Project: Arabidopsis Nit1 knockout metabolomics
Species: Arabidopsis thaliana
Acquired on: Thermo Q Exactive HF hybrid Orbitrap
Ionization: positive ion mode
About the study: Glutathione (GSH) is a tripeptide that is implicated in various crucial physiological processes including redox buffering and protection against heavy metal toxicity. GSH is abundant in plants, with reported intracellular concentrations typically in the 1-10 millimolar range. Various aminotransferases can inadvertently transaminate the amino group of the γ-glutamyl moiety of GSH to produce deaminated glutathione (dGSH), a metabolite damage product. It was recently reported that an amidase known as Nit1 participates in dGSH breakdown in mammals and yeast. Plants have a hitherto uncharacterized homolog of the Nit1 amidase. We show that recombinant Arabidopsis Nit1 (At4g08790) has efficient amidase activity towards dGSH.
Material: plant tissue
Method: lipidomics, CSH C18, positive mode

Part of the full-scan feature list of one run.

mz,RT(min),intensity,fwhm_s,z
909.5390,4.81,1.5e6,3,1
773.5183,4.81,1.4e6,2,1
799.5339,4.81,1.1e6,3,1
478.3896,4.81,8.0e5,6,1
156.1133,4.81,7.9e5,11,-
937.5877,4.81,6.4e5,3,1
769.4875,4.81,5.5e5,4,1
242.1209,4.81,5.3e5,12,-
797.5186,4.81,5.2e5,3,1
836.5564,4.81,5.1e5,2,-
187.0577,4.81,4.8e5,12,-
905.5072,4.81,3.5e6,3,1
324.2172,4.81,1.9e6,10,1
864.5883,4.81,1.8e6,3,1
722.5554,4.81,1.8e6,3,1
880.5928,4.81,9.6e5,3,-
395.3675,4.81,7.9e5,3,1
604.5388,4.81,5.7e5,3,-
692.5151,4.81,4.8e5,7,-
233.1124,4.81,4.5e5,7,-
963.6184,4.81,4.3e5,3,1
695.4640,4.81,4.2e5,4,1
150.0268,4.82,1.9e6,16,1
214.0777,4.82,1.4e6,12,-
131.1625,4.82,1.3e6,17,-
366.2643,4.83,1.1e6,11,-
700.5734,4.84,3.6e6,4,1
724.4895,4.84,6.7e5,3,1
188.0550,4.84,5.4e5,10,-
817.6537,4.84,4.8e5,7,-
810.5632,4.84,4.6e5,3,1
754.5368,4.84,2.9e6,5,1
883.5383,4.84,1.3e6,2,1
749.5179,4.84,1.2e6,3,1
183.1353,4.84,1.1e6,6,-
748.6117,4.84,1.1e6,7,-
183.1406,4.84,7.3e5,6,-
228.1051,4.84,5.7e5,11,-
183.3861,4.84,5.1e5,6,-
214.1021,4.85,1.2e6,11,-
206.0896,4.85,6.8e5,16,-
745.5001,4.86,4.5e6,4,1
491.4578,4.86,5.4e5,3,-
792.5540,4.87,2.2e6,3,1
747.6083,4.87,2.0e6,7,-
908.6319,4.87,1.5e6,4,1
913.5872,4.87,1.5e6,4,1
192.6390,4.87,7.9e5,3,2
465.3922,4.87,6.9e5,2,-
159.0112,4.87,6.5e5,13,-
816.6508,4.87,5.8e5,9,-
443.4101,4.87,5.4e5,3,-
920.5616,4.87,5.4e5,8,-
192.6446,4.87,5.0e5,3,-
695.6137,4.87,4.6e5,4,1
613.2663,4.87,4.2e6,3,1
891.5638,4.87,3.9e6,4,1
946.6472,4.88,4.8e6,4,1
425.8018,4.88,2.6e6,4,2
604.4952,4.88,2.0e6,3,1
424.2977,4.88,1.4e6,3,1
301.1410,4.88,1.3e6,7,1
300.1449,4.88,1.1e6,12,-
564.4051,4.88,7.7e5,3,1
818.5677,4.88,5.6e5,3,1
436.3424,4.88,5.3e5,9,-
554.5149,4.89,4.3e6,3,1
368.2350,4.89,1.2e6,3,1
869.5436,4.89,1.1e6,3,1
350.2546,4.89,6.6e5,12,-
258.0979,4.89,5.4e5,11,-
416.3651,4.89,5.4e5,3,1
247.1668,4.89,5.1e5,11,-
838.5982,4.89,5.1e5,3,1
863.5653,4.90,3.0e6,3,1
885.5485,4.90,1.1e6,3,1
765.6184,4.90,9.1e5,4,-
214.1055,4.90,5.6e5,9,-
800.6557,4.90,5.0e5,6,1
786.5734,4.91,3.0e6,3,1
794.5910,4.91,2.0e6,3,1
784.5481,4.91,1.0e6,3,1
187.0618,4.91,8.1e5,11,-
200.0739,4.91,7.5e5,11,-
901.5484,4.91,7.0e5,2,1
429.3734,4.91,5.8e5,10,1
160.0230,4.91,6.1e5,12,-
392.7783,4.92,6.8e5,3,-
144.3771,4.92,4.8e5,3,-
191.6364,4.92,4.6e5,3,-
744.5635,4.93,4.7e6,2,1
808.5935,4.93,3.5e6,3,1
404.7782,4.93,2.5e6,5,2
808.5491,4.93,2.0e6,5,1
728.5241,4.93,1.7e6,4,-
572.5257,4.93,8.6e5,2,-
904.5676,4.93,8.1e5,3,1
740.5206,4.93,6.3e5,3,-
775.5337,4.93,6.0e5,2,-
752.5455,4.94,1.4e6,3,-
770.0612,4.94,1.1e6,3,-
563.5034,4.95,1.5e6,3,1
758.1922,4.97,2.7e6,5,1
124.9999,4.97,1.3e6,4,-
184.0734,4.98,4.4e6,4,-
311.2584,4.98,2.7e6,3,-
769.9416,4.98,6.7e5,4,-
593.5111,4.99,2.8e6,5,1
304.2097,4.99,2.0e6,2,-
233.6574,4.99,1.8e6,3,-
233.6645,4.99,1.2e6,4,-
747.4497,4.99,1.2e6,3,-
233.9088,4.99,8.1e5,4,-
233.9146,4.99,6.3e5,3,-
263.2371,5.00,1.1e6,3,-
887.4945,5.01,1.1e6,2,-
216.0955,5.01,9.9e5,5,-
309.2427,5.02,1.9e6,3,-
573.4879,5.03,4.7e6,5,1
196.3994,5.03,3.7e6,3,-
339.2898,5.03,3.1e6,3,-
719.5906,5.03,2.1e6,4,-
192.6412,5.03,1.9e6,4,-
923.5181,5.03,1.9e6,3,1
383.3676,5.03,1.3e6,4,-
753.5534,5.03,1.3e6,2,-
747.6089,5.03,1.2e6,2,-
404.7786,5.03,1.1e6,4,-
900.6328,5.03,9.5e5,2,-
790.5506,5.03,8.7e5,4,-
783.5730,5.03,7.9e5,3,-
740.5234,5.03,7.6e5,2,-
800.6542,5.03,7.4e5,2,-
754.5386,5.03,1.9e6,3,-
795.5769,5.03,1.1e6,1,-
215.0880,5.03,7.4e5,5,-
192.8972,5.03,4.7e5,3,-
814.5613,5.04,6.2e5,3,-
146.0636,5.04,5.9e5,2,-
335.2582,5.04,4.1e6,4,1
192.6467,5.04,1.2e6,3,-
196.6499,5.04,8.9e5,3,-
192.8921,5.04,8.0e5,4,-
720.5552,5.05,1.3e6,2,1
199.1449,5.05,1.1e6,4,-
764.5371,5.05,7.2e5,5,-
840.6123,5.05,6.5e5,2,-
599.5040,5.06,2.1e6,4,-
909.5383,5.06,1.9e6,4,-
825.7470,5.06,6.3e5,2,-
199.3958,5.06,5.1e5,4,-
779.5666,5.06,4.8e5,2,-
141.0005,5.07,4.2e6,31,-
216.0951,5.07,1.1e6,5,-
219.0477,5.07,6.6e5,5,-
444.4208,5.07,4.9e5,3,-
232.1197,5.08,1.2e6,7,-
214.1021,5.08,1.2e6,3,-
159.0305,5.08,8.8e5,6,-
160.0229,5.08,5.9e5,3,-
925.5333,5.08,3.2e6,3,1
324.2173,5.08,1.6e6,4,1
603.5349,5.08,1.6e6,4,1
792.5763,5.08,1.4e6,3,1
910.5415,5.08,1.3e6,5,1
903.5643,5.08,1.1e6,3,1
760.2019,5.08,1.0e6,4,-
300.1448,5.08,9.7e5,8,-
615.2461,5.08,7.8e5,3,-
600.5075,5.08,7.6e5,4,-
762.2008,5.08,7.3e5,3,1
796.6813,5.08,6.5e5,2,-
199.1507,5.08,6.4e5,4,-
907.5196,5.08,5.8e5,3,1
616.2486,5.08,5.5e5,2,-
478.3897,5.08,4.3e5,3,-
757.5577,5.08,4.3e5,7,-
965.6189,5.09,1.1e6,3,1
817.5232,5.09,1.1e6,3,1
824.6263,5.09,1.1e6,3,1
761.2021,5.09,9.1e5,5,-
301.1412,5.09,8.8e5,4,-
187.0619,5.09,7.8e5,4,-
200.0740,5.09,6.6e5,4,-
395.3676,5.09,6.1e5,3,-
823.6041,5.09,5.8e5,3,-
905.5063,5.09,5.5e5,2,1
436.3429,5.09,5.0e5,3,-
209.0811,5.09,4.4e5,5,-
236.1678,5.10,1.6e6,5,-
156.1133,5.10,7.4e5,5,-
187.0576,5.10,5.1e5,3,-
744.5546,5.11,3.8e6,3,1
738.5047,5.11,3.6e6,5,1
429.3730,5.11,5.5e5,3,-
872.6385,5.12,1.4e6,4,1
586.4385,5.12,6.2e5,3,-
924.2706,5.12,6.1e5,3,1
803.6286,5.13,7.3e5,4,1
202.6468,5.13,5.6e5,3,-
